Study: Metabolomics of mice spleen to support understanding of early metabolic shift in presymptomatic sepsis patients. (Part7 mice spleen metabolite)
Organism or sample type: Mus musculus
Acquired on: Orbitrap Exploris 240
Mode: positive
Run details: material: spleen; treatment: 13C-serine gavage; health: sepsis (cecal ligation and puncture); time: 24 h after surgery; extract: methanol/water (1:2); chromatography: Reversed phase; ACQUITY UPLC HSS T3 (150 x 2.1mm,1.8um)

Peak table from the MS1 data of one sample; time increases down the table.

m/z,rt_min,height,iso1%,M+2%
260.635,4.95,2.9e6,-,-
359.265,4.95,2.2e6,19,-
520.263,4.95,1.3e6,20,-
206.139,4.95,1.1e6,-,-
640.414,4.95,1.0e6,69,-
356.745,4.95,9.4e5,47,-
406.698,4.95,8.0e5,43,-
197.626,4.95,7.7e5,-,-
302.662,4.95,4.0e5,-,-
129.102,4.95,3.9e5,-,-
471.220,4.96,3.0e6,22,-
274.140,4.96,6.5e5,-,-
112.051,4.96,3.2e5,-,-
176.092,4.97,1.2e6,-,-
483.265,4.97,1.0e6,-,-
231.134,4.97,8.3e5,-,-
607.319,4.97,7.4e5,92,-
724.395,4.97,4.3e5,83,-
399.709,4.97,3.7e5,-,-
144.066,4.97,3.3e5,-,-
480.293,4.98,3.0e6,24,-
484.300,4.98,2.3e6,76,-
482.236,4.98,1.7e6,24,15
725.946,4.98,1.4e6,68,-
232.137,4.98,8.8e5,-,-
426.984,4.98,5.7e5,-,-
768.401,4.98,5.2e5,-,-
357.225,4.98,4.6e5,-,-
427.233,4.98,4.4e5,-,-
290.171,4.98,3.6e5,-,-
368.229,4.98,3.5e5,-,-
253.068,4.98,3.3e5,-,-
586.949,4.98,3.3e5,-,-
260.161,4.99,1.8e6,-,-
397.220,4.99,1.4e6,-,-
291.119,4.99,1.2e6,-,-
136.076,4.99,9.8e5,-,-
852.961,4.99,8.4e5,87,-
225.121,4.99,7.1e5,-,-
261.085,4.99,6.4e5,-,-
248.653,4.99,5.7e5,24,-
171.113,4.99,4.6e5,-,-
448.277,5.00,1.9e6,-,-
222.112,5.00,7.9e5,-,-
273.108,5.00,7.7e5,-,-
126.066,5.00,5.6e5,-,-
635.782,5.00,3.6e5,-,-
315.166,5.00,3.3e5,-,-
794.224,5.00,3.3e5,-,-
338.182,5.00,3.2e5,-,-
375.235,5.00,3.1e5,-,-
268.127,5.02,3.1e6,-,-
157.097,5.02,2.2e6,-,-
263.124,5.02,1.6e6,-,-
498.256,5.02,7.5e5,-,-
70.065,5.02,7.3e5,-,-
147.076,5.02,6.1e5,-,-
284.101,5.02,5.8e5,-,-
331.198,5.02,5.4e5,-,-
389.251,5.02,5.2e5,-,-
635.380,5.02,4.5e5,-,-
402.246,5.02,4.2e5,-,-
635.580,5.02,3.7e5,-,-
493.289,5.02,3.1e5,-,-
247.111,5.03,2.9e6,9,-
326.182,5.03,1.3e6,21,-
441.209,5.03,9.6e5,-,-
340.198,5.03,6.0e5,-,-
387.271,5.04,1.9e6,21,-
514.226,5.04,1.5e6,27,-
359.240,5.04,1.5e6,-,-
359.265,5.04,9.2e5,-,-
308.150,5.04,8.2e5,27,-
436.272,5.04,7.2e5,49,-
459.292,5.04,5.1e5,-,-
347.229,5.04,4.8e5,-,-
437.250,5.04,4.1e5,-,-
383.204,5.04,3.7e5,-,-
317.218,5.04,3.5e5,-,-
596.764,5.04,3.2e5,-,-
536.208,5.04,3.2e5,-,-
529.225,5.05,2.3e6,-,-
262.165,5.05,2.2e6,13,-
659.378,5.05,1.2e6,62,-
80.049,5.05,8.5e5,-,-
187.108,5.05,6.1e5,-,-
556.284,5.05,5.9e5,-,-
439.921,5.05,3.4e5,56,-
638.410,5.06,1.1e6,34,-
307.044,5.06,1.0e6,14,-
412.249,5.06,8.6e5,43,-
478.270,5.06,8.5e5,39,-
540.848,5.06,7.2e5,52,-
369.013,5.06,4.1e5,-,-
138.043,5.06,3.8e5,-,-
349.191,5.06,3.5e5,-,-
416.287,5.06,3.1e5,-,-
388.256,5.06,3.1e5,-,-
587.351,5.07,1.7e6,61,-
417.246,5.07,1.2e6,21,-
